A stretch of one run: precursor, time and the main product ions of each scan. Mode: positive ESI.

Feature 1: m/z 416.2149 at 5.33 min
strong (>30%): 119.085
medium (5-30%): 120.088 135.080 416.220
weak (<5%): 83.046 115.055 129.055 169.103 255.201 414.231

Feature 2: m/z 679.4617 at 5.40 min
strong (>30%): 679.463
weak (<5%): 80.051 117.096 252.087 275.222 311.221 313.208 371.160 395.245 603.365

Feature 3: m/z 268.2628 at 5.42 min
strong (>30%): 268.263
medium (5-30%): 200.148 251.203
weak (<5%): 114.093 131.081 135.080 184.070 197.049 221.144 221.203

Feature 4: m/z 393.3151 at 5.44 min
strong (>30%): 126.053 145.102 167.100 182.066 194.107 195.112 335.303 349.108 387.148 391.259

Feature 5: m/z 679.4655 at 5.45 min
strong (>30%): 679.460
medium (5-30%): 128.075 225.165 228.140 320.172 328.226 369.151 629.029 661.795 676.409

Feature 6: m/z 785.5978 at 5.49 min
strong (>30%): 357.279
medium (5-30%): 358.282 375.288 376.291 393.308 785.596
weak (<5%): 215.179 339.264 359.293 767.576

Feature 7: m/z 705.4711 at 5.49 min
strong (>30%): 357.278
medium (5-30%): 161.121 175.148 195.137 215.178 243.212 261.185 310.238 339.266 358.281

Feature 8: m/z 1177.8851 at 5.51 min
strong (>30%): 357.279 785.594
medium (5-30%): 339.269 358.283 375.290 786.596 787.602
weak (<5%): 359.286 376.293 399.178

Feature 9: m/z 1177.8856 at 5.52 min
strong (>30%): 357.279 785.592
medium (5-30%): 339.267 358.281 375.290 786.595 787.598
weak (<5%): 297.240 376.292 399.179

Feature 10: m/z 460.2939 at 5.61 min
strong (>30%): 363.311
medium (5-30%): 89.062 90.068 95.045 151.099 159.122 177.114 195.125 364.311 365.315

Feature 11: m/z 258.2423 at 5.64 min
strong (>30%): 76.074 258.244
medium (5-30%): 109.095 131.952 178.120 217.111 236.272 239.160 240.230 247.123

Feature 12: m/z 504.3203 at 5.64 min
strong (>30%): 407.338 424.363 429.314
medium (5-30%): 89.057 239.155 245.196 408.337 425.368 501.310 502.324

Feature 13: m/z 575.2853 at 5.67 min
strong (>30%): 575.285
medium (5-30%): 142.947 572.361 573.380
weak (<5%): 85.101 102.055 119.080 155.073 309.174 565.567

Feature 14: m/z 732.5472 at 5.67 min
strong (>30%): 732.545
medium (5-30%): 117.091 131.069 175.134 184.074 188.102 291.218 385.262 539.280 715.493

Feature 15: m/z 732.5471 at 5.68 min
strong (>30%): 732.549
medium (5-30%): 117.090 144.079 184.075 223.148 243.123 695.368 715.529 716.517 730.245

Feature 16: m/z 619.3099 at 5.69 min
strong (>30%): 540.006 619.310
medium (5-30%): 245.938 246.922 289.941 331.955 413.978 455.984 475.995 558.011

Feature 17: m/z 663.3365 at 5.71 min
strong (>30%): 663.337
medium (5-30%): 543.384
weak (<5%): 133.083 146.093 299.259 349.281 561.398 563.400 583.463 660.435

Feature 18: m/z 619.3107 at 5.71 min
strong (>30%): 540.007 619.312
medium (5-30%): 243.939 245.936 289.943 331.952 351.963 413.975 475.992 477.991

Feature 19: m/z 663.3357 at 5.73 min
strong (>30%): 663.335
medium (5-30%): 543.383 563.407
weak (<5%): 257.259 499.353 544.390 561.391 562.410 583.439 660.426

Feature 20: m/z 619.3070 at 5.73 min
strong (>30%): 245.940 393.969 477.992 540.006 619.310
medium (5-30%): 247.934 331.953 455.987 475.990 558.012

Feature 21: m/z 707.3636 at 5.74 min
strong (>30%): 707.360
medium (5-30%): 587.408 605.424 606.425 607.421
weak (<5%): 89.058 287.151 349.193 627.431 705.604

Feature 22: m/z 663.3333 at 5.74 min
strong (>30%): 663.337
medium (5-30%): 543.383
weak (<5%): 133.087 159.101 170.098 195.120 199.094 239.162 561.400 583.442

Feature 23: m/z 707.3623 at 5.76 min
strong (>30%): 707.363
medium (5-30%): 89.057 587.390 605.424 606.424 607.438 627.458
weak (<5%): 177.110 265.103 352.746

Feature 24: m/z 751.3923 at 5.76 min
strong (>30%): 751.388
medium (5-30%): 89.060 100.077 399.181 631.445 649.455 650.443 651.451 670.386 748.544

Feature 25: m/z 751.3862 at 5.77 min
strong (>30%): 751.392
medium (5-30%): 217.155 447.761 631.434 632.439 650.459 651.453 748.530 749.355 749.513

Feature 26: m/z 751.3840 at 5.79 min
strong (>30%): 650.457 751.387
medium (5-30%): 85.099 89.058 133.085 177.111 234.078 459.016 613.338 748.555

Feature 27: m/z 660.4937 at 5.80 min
strong (>30%): 133.084 561.401 660.493
medium (5-30%): 89.058 177.114 286.238 507.840 543.378 544.391 562.395

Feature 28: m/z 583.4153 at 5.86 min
strong (>30%): 458.326 459.328 583.411
medium (5-30%): 83.051 137.131 208.060 214.153 324.274 534.846 581.298

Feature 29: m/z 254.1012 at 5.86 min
strong (>30%): 142.135 153.019 170.046 177.102
medium (5-30%): 101.094 125.106 171.049 172.042 178.103 184.154

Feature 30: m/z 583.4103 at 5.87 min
strong (>30%): 458.325 583.413
medium (5-30%): 89.061 133.086 208.060 210.113 440.316 581.288 581.370 581.405

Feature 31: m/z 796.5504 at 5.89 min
strong (>30%): 796.546
medium (5-30%): 177.113 221.139 313.143 359.221 426.208 755.406 775.555 792.606 793.574

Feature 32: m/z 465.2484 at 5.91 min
strong (>30%): 385.293
medium (5-30%): 81.071 89.057 133.084 258.999 386.289 387.289 413.790 419.174 456.266

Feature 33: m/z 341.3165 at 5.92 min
strong (>30%): 159.150 341.316
medium (5-30%): 86.096 142.124 285.290
weak (<5%): 268.266 285.267 286.295 323.306 339.333

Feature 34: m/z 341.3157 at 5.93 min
strong (>30%): 159.149 341.315
medium (5-30%): 86.095 142.121 268.264 285.290
weak (<5%): 87.099 160.154 286.293 339.335

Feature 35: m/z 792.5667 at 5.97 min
strong (>30%): 693.477 790.589 792.569
medium (5-30%): 89.058 133.084 175.134 291.214 694.480 773.576 775.539

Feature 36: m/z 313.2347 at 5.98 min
strong (>30%): 313.233
medium (5-30%): 279.239
weak (<5%): 86.091 149.129 151.132 173.140 236.215 255.155 277.215 295.091

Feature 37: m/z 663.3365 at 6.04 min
strong (>30%): 663.336
medium (5-30%): 144.076 338.264 345.237 346.244 543.383
weak (<5%): 87.042 89.063 133.083 416.245

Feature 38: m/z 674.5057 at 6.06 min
strong (>30%): 674.510
medium (5-30%): 89.059 133.083 177.113 190.126 269.155 372.692 508.054 657.480 658.487

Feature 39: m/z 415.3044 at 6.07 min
strong (>30%): 415.303
medium (5-30%): 84.089 133.090 136.125 141.896 208.083 229.155 251.237 397.318 406.492

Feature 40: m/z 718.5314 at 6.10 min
strong (>30%): 718.534
medium (5-30%): 89.059 133.066 133.085 155.087 188.105 287.256 676.835 702.505 716.446

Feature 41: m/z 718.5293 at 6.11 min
strong (>30%): 718.534
medium (5-30%): 101.059 102.069 133.085 177.114 250.111 291.236 354.226 376.741 702.510

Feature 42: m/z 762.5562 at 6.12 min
strong (>30%): 762.563
medium (5-30%): 129.067 133.086 172.050 184.076 219.177 221.134 515.380 745.534 760.588

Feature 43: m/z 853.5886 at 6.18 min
strong (>30%): 853.587
medium (5-30%): 89.061 849.639 850.605
weak (<5%): 133.083 166.092 222.142 257.135 532.381 789.806

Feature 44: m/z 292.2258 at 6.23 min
strong (>30%): 292.226
medium (5-30%): 110.058
weak (<5%): 107.084 109.102 111.062 147.012 177.173 195.122 265.215 274.205

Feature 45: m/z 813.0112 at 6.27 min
strong (>30%): 133.085 810.532 811.035 813.011
medium (5-30%): 89.059 175.095 177.113 221.137 247.203 291.231

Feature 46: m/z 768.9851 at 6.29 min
strong (>30%): 133.085 766.508 767.009 768.985
medium (5-30%): 89.059 177.112 221.137 247.205 291.232 757.991

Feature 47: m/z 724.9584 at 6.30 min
strong (>30%): 89.058 133.085 722.480 722.982 724.959
medium (5-30%): 177.110 221.137 291.232 713.964 714.465

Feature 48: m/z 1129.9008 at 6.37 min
strong (>30%): 359.294 753.604
medium (5-30%): 195.137 323.276 341.285 360.298 735.593 754.608 755.604
weak (<5%): 249.185

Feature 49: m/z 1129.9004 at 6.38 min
strong (>30%): 359.294 753.602
medium (5-30%): 163.149 263.202 341.283 342.283 360.300 735.600 754.607 755.607

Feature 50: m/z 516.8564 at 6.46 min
strong (>30%): 85.101 89.058 133.085 177.112 508.345 508.848 516.857
medium (5-30%): 99.115 417.240 505.864

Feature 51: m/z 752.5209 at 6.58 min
strong (>30%): 752.521
weak (<5%): 87.043 133.085 177.112 748.564 749.569

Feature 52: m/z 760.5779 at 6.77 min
strong (>30%): 184.075 760.576
medium (5-30%): 89.058 117.093 133.086 177.111 188.109 743.555 757.469 757.527

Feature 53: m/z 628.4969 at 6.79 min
strong (>30%): 628.502
medium (5-30%): 89.059 133.085 150.133 166.091 224.148 555.510 611.471 612.472 626.921

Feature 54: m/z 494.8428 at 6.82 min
strong (>30%): 89.059 133.084 210.116 479.401 486.331
medium (5-30%): 146.097 166.092 177.114 188.104 395.230

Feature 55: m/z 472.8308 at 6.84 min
strong (>30%): 89.058 133.087 373.717 464.316
medium (5-30%): 97.098 134.088 144.078 177.113 221.140 472.830

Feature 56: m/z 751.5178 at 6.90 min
strong (>30%): 751.519
weak (<5%): 134.091 184.075 513.323 633.358 671.392 693.378 748.452 748.568 749.572

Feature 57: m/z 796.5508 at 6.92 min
strong (>30%): 796.547
medium (5-30%): 793.492
weak (<5%): 146.106 169.096 221.135 237.186 351.851 735.357 792.591 792.676

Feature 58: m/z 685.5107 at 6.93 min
strong (>30%): 89.058 133.086 177.110 221.141 685.513
medium (5-30%): 117.092 222.141 271.259 315.288 503.305

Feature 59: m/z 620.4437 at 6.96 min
strong (>30%): 393.969 540.005 620.444
medium (5-30%): 245.935 289.942 331.953 351.955 455.985 475.994 477.990

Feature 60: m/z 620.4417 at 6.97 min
strong (>30%): 245.937 393.971 540.006 620.444
medium (5-30%): 247.934 331.953 455.989 475.993 477.988 558.018

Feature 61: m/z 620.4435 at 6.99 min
strong (>30%): 331.953 393.971 413.975 540.007 558.017 620.442
medium (5-30%): 245.936 269.938 287.945 475.994

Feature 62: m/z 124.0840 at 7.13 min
strong (>30%): 124.086
medium (5-30%): 83.060

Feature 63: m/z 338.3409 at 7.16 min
strong (>30%): 338.344
medium (5-30%): 83.087 111.075 111.116 141.096 149.127 169.086 197.100 198.180 321.316

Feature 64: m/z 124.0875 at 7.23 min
strong (>30%): 124.087
weak (<5%): 83.059

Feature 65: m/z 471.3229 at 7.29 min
strong (>30%): 129.098 142.916 170.046 207.109 209.087 248.248 250.187 353.257 371.163 468.292

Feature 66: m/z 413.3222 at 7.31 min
strong (>30%): 413.327
medium (5-30%): 83.050 142.939 233.226 291.210 297.266 370.829 374.266 396.243 411.254

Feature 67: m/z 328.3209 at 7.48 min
strong (>30%): 326.381 328.325
medium (5-30%): 133.091 165.188 197.119 204.055 283.196 310.296 311.303 312.297

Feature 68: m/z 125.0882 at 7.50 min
strong (>30%): 83.059 107.061

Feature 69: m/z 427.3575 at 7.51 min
strong (>30%): 165.092
medium (5-30%): 81.077 83.084 149.099 166.096 205.113 265.130 284.815 324.324 371.300

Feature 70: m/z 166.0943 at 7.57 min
strong (>30%): 124.088 166.097
medium (5-30%): 84.055 125.068 142.965 149.067 150.064
weak (<5%): 83.059

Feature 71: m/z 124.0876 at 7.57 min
strong (>30%): 124.086
weak (<5%): 83.059

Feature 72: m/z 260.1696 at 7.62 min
strong (>30%): 175.061 176.064
medium (5-30%): 136.091 146.059 147.072 162.026 189.065 192.055 203.089 224.168

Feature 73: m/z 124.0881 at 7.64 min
strong (>30%): 124.086
weak (<5%): 107.058

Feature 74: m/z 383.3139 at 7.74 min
strong (>30%): 338.341 383.312
medium (5-30%): 97.104 339.343 381.293 381.338
weak (<5%): 170.155 209.121 280.275 359.340

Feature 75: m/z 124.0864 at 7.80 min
strong (>30%): 124.086
weak (<5%): 107.057

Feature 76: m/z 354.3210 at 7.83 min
strong (>30%): 331.308 354.323
medium (5-30%): 93.037 131.090 251.123 313.288 314.291 332.309 338.338 339.087

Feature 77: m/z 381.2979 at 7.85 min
strong (>30%): 338.337 381.300
medium (5-30%): 98.981 109.099 209.122 265.016 339.385 344.307 379.148 379.200

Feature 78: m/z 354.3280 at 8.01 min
strong (>30%): 117.073 295.278 331.303 332.301
medium (5-30%): 85.045 103.056 107.052 115.055 193.201 313.288

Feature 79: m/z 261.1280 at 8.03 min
strong (>30%): 175.060 261.130
medium (5-30%): 145.924 146.057 162.062 188.073 203.084 211.957

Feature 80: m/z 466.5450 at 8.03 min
strong (>30%): 128.060 182.019 209.055 227.199 252.073 298.260 315.879 315.921 347.239 393.246

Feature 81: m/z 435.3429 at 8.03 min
strong (>30%): 98.984
medium (5-30%): 116.994 197.973 198.992 267.173 269.089 392.264 419.366 433.251 433.309

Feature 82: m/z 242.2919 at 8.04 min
strong (>30%): 85.102 184.204
medium (5-30%): 150.132 162.912 190.870 208.099

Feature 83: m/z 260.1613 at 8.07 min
strong (>30%): 260.165
medium (5-30%): 175.063 188.069
weak (<5%): 170.066 199.854 213.054 219.085

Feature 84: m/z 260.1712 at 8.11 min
strong (>30%): 147.070 175.062 188.069
medium (5-30%): 130.063 146.056 198.224 200.111 258.052 258.185

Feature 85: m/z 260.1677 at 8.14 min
strong (>30%): 260.164
medium (5-30%): 175.064
weak (<5%): 176.069 188.069 190.076 218.067 242.163 244.112 250.301

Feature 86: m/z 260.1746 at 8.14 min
strong (>30%): 175.062 176.067
medium (5-30%): 129.053 147.066 176.117 188.069 202.079 232.254 232.858 235.870

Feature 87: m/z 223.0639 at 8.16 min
strong (>30%): 79.044 149.130 191.003 200.971 205.151 207.033 209.013
medium (5-30%): 135.078 138.973 206.192

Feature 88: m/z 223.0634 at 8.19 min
strong (>30%): 99.044 137.966 141.927 162.138 164.984 180.975 182.953 194.997 200.972 207.039

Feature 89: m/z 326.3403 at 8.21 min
strong (>30%): 326.338
medium (5-30%): 77.003 104.071 139.110 162.907 194.127 210.185 256.268 286.310 324.350

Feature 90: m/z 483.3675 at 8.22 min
strong (>30%): 483.363
medium (5-30%): 117.085 244.167 295.116 409.143 421.223 479.163 480.335 480.550 481.552

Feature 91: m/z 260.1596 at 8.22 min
strong (>30%): 175.062
medium (5-30%): 120.042 146.060 177.074 188.070 201.077 218.130

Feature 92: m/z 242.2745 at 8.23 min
strong (>30%): 95.084 165.163 173.969

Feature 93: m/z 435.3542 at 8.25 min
strong (>30%): 98.983
medium (5-30%): 179.001 242.296 267.178 318.211
weak (<5%): 194.981 219.137 281.112 294.748 418.348

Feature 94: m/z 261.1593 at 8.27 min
strong (>30%): 175.062 176.064 188.068
medium (5-30%): 133.057 146.063 147.069 166.016 173.222 220.139 250.163

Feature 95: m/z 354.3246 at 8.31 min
strong (>30%): 331.302 332.304 352.355
medium (5-30%): 77.006 93.036 147.077 291.306 313.298 314.293 325.265

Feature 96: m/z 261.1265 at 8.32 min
strong (>30%): 146.059 175.067 261.130
medium (5-30%): 100.074 134.056 147.069 176.065 188.070 189.069 202.082

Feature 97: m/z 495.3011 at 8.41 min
strong (>30%): 87.040 98.986 111.115 162.910 188.039 267.145 374.247 475.350 493.242 493.458

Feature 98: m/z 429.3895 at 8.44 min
strong (>30%): 109.101
medium (5-30%): 81.071 123.078 196.123 354.333 393.370 394.375 411.891 427.315 427.396

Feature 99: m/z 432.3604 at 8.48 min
strong (>30%): 98.982 191.106 432.366
medium (5-30%): 164.084 165.091 167.072 189.090 203.106 206.128 267.174

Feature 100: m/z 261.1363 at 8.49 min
strong (>30%): 175.064
medium (5-30%): 133.048 147.069 163.087 187.150 188.071 189.078 213.788 231.011 259.074

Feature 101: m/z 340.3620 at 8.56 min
strong (>30%): 338.343
medium (5-30%): 121.098 125.098 128.101 156.143 198.192 205.193 254.285 321.319 322.316

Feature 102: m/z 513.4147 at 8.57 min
strong (>30%): 513.419
medium (5-30%): 89.058 157.105 186.119 243.236 294.308 508.568 510.389 510.565 511.542

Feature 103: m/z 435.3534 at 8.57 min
strong (>30%): 98.982
medium (5-30%): 116.994 127.151 267.170
weak (<5%): 164.986 197.010 200.981 214.982 252.011 267.126

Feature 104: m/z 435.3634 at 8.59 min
strong (>30%): 98.984
medium (5-30%): 116.995 210.984 281.096 285.120 433.297
weak (<5%): 195.000 196.971 422.200 433.351

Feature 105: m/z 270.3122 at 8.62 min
strong (>30%): 270.315
medium (5-30%): 99.115 131.087 141.126 141.162 242.248 251.205
weak (<5%): 182.101 197.110 228.234

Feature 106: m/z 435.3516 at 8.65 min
strong (>30%): 98.984
medium (5-30%): 116.997 433.299
weak (<5%): 92.982 113.134 126.061 194.997 197.006 228.999 433.457

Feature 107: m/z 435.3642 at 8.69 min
strong (>30%): 98.983
medium (5-30%): 116.992 229.001 267.170 433.298
weak (<5%): 111.117 180.978 189.086 226.042 418.424

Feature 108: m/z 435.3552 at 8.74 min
strong (>30%): 98.984
medium (5-30%): 116.995 213.006 267.168 433.300
weak (<5%): 115.067 135.090 170.011 229.005 232.994

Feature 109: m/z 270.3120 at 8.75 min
strong (>30%): 270.314
medium (5-30%): 88.113 113.131 148.088 156.010 230.135 254.134
weak (<5%): 198.187

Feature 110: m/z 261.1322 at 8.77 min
strong (>30%): 175.060 261.131
medium (5-30%): 146.064 147.067 159.092 176.068 189.076 201.113 202.087 259.192

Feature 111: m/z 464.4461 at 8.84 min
strong (>30%): 264.272 464.450
medium (5-30%): 89.057 98.982 133.085 136.086 189.125 242.273 252.264 265.273

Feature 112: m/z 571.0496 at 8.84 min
strong (>30%): 571.052
medium (5-30%): 133.025 157.120 186.126 211.046 247.834 255.204 282.196 300.287 568.579

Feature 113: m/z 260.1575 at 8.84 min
strong (>30%): 175.063 176.070
medium (5-30%): 90.976 102.090 134.949 146.058 147.064 219.101 230.238 258.151

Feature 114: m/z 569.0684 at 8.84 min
strong (>30%): 148.071 186.109 267.846 273.184 283.286 310.309 383.331 528.435 559.015 566.573

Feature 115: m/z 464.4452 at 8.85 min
strong (>30%): 98.985 264.266 265.267 447.458 464.449
medium (5-30%): 189.039 225.041 266.278 282.250 282.284

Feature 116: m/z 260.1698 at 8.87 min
strong (>30%): 147.067 175.060 176.070 216.885
medium (5-30%): 130.066 146.060 175.038 189.078 217.110 258.209

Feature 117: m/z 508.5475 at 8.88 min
strong (>30%): 508.549
medium (5-30%): 123.114 151.109 169.033 255.251 256.271 272.274 284.296 505.350 506.324

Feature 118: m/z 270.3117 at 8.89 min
strong (>30%): 270.316
medium (5-30%): 162.906 254.159
weak (<5%): 81.071

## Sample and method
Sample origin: Homo sapiens
Acquired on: maXis
Study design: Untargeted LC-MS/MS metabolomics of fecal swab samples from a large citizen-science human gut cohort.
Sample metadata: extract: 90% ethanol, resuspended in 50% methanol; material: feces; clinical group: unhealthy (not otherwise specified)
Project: AmericanGut3K dataset
Tags: Fecal
MassIVE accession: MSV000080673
